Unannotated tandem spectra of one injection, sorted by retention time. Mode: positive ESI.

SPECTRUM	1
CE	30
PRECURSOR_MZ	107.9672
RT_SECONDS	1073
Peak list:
(81.045, 100)
(80.050, 44)
(81.115, 23)

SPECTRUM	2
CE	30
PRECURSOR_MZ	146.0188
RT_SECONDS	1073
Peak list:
(57.034, 100)
(86.060, 90)
(87.044, 79)
(128.071, 59)
(87.954, 39)

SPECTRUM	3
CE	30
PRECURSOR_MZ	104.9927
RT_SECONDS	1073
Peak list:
(79.055, 100)
(60.082, 66)
(51.966, 58)
(59.069, 57)
(73.968, 51)

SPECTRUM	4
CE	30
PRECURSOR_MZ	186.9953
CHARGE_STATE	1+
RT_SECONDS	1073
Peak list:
(104.993, 100)

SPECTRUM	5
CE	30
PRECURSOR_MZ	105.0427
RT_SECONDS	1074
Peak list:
(61.085, 100)
(90.891, 77)

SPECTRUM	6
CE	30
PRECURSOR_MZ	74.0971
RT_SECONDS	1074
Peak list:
(74.097, 100)
(56.050, 18)
(57.034, 9)
(57.045, 1)
(70.066, 1)

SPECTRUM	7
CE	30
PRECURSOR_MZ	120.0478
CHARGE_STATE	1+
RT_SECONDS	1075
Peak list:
(120.048, 100)
(96.012, 31)
(96.996, 4)
(102.037, 4)
(100.022, 2)
(78.001, 2)
(78.985, 1)

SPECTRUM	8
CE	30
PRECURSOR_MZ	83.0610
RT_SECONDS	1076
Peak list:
(83.061, 100)
(56.050, 5)
(55.055, 1)

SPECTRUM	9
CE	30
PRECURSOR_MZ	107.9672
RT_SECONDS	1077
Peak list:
(81.045, 100)
(80.050, 35)

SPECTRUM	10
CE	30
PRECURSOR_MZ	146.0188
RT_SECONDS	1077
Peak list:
(57.034, 100)
(87.045, 54)
(86.061, 50)
(84.913, 32)
(134.036, 31)

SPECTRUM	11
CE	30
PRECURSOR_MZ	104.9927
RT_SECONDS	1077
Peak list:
(61.085, 100)
(85.892, 71)
(64.063, 60)

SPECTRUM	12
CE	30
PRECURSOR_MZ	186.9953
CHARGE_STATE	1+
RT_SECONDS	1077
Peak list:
(104.993, 100)

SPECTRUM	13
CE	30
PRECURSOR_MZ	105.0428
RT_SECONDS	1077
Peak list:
(78.055, 100)
(61.085, 92)
(60.081, 89)

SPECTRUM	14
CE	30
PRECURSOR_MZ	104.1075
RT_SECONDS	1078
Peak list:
(104.107, 100)
(60.082, 28)
(58.066, 13)
(86.060, 1)

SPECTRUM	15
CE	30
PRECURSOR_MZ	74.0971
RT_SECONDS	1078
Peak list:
(74.097, 100)
(56.050, 16)
(57.034, 8)
(57.045, 2)
(70.066, 1)

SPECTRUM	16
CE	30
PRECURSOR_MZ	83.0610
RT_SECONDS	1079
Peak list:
(83.061, 100)
(56.050, 5)
(55.055, 1)

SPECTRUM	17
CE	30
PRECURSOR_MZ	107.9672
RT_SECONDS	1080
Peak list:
(81.045, 100)
(53.039, 31)
(69.932, 31)
(75.071, 29)

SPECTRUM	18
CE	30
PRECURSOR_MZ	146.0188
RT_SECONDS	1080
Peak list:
(57.034, 100)
(86.061, 77)
(87.045, 41)
(54.999, 35)
(76.058, 33)

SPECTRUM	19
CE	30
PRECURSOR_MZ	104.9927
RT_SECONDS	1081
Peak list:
(61.085, 100)
(84.968, 44)

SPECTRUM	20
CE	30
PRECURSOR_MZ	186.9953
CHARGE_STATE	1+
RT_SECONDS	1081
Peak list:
(104.993, 100)

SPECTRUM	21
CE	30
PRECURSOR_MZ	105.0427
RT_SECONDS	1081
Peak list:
(76.875, 100)
(60.081, 95)
(61.085, 91)
(58.952, 76)

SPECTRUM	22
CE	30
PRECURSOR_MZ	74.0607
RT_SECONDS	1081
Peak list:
(74.061, 100)
(56.050, 100)
(57.034, 55)
(57.045, 10)
(70.066, 4)

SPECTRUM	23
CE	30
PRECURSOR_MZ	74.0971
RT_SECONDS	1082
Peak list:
(74.097, 100)
(56.050, 18)
(57.034, 9)
(57.045, 2)

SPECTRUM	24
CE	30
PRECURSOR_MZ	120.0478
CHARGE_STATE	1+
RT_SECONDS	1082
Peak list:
(120.048, 100)
(96.012, 30)
(96.996, 5)
(102.037, 4)
(100.022, 2)
(78.001, 2)
(78.985, 1)

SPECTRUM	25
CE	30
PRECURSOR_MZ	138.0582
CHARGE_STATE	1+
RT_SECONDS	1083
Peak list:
(120.048, 100)
(96.996, 35)
(96.012, 10)
(78.985, 9)
(120.011, 6)
(138.054, 4)

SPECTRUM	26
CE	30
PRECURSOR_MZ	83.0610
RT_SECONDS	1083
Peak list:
(83.061, 100)
(56.050, 4)
(55.055, 1)

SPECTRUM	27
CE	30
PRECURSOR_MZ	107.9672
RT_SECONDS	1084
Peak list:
(81.045, 100)
(80.050, 66)

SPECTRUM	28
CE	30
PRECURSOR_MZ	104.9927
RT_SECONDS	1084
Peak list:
(60.082, 100)
(61.085, 67)
(103.055, 64)

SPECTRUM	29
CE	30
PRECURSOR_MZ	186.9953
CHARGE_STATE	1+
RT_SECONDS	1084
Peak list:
(104.993, 100)

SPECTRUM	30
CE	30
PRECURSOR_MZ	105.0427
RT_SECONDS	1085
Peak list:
(61.085, 100)
(61.933, 60)
(95.951, 58)
(59.069, 44)

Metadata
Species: Mus musculus
MS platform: Thermo Q Exactive HF-X Orbitrap
Extract: acetonitrile/methanol/water 4/4/2
Treatment: fed (control)
Method: HILIC positive mode
Genotype: wild type
Material: Liver
Data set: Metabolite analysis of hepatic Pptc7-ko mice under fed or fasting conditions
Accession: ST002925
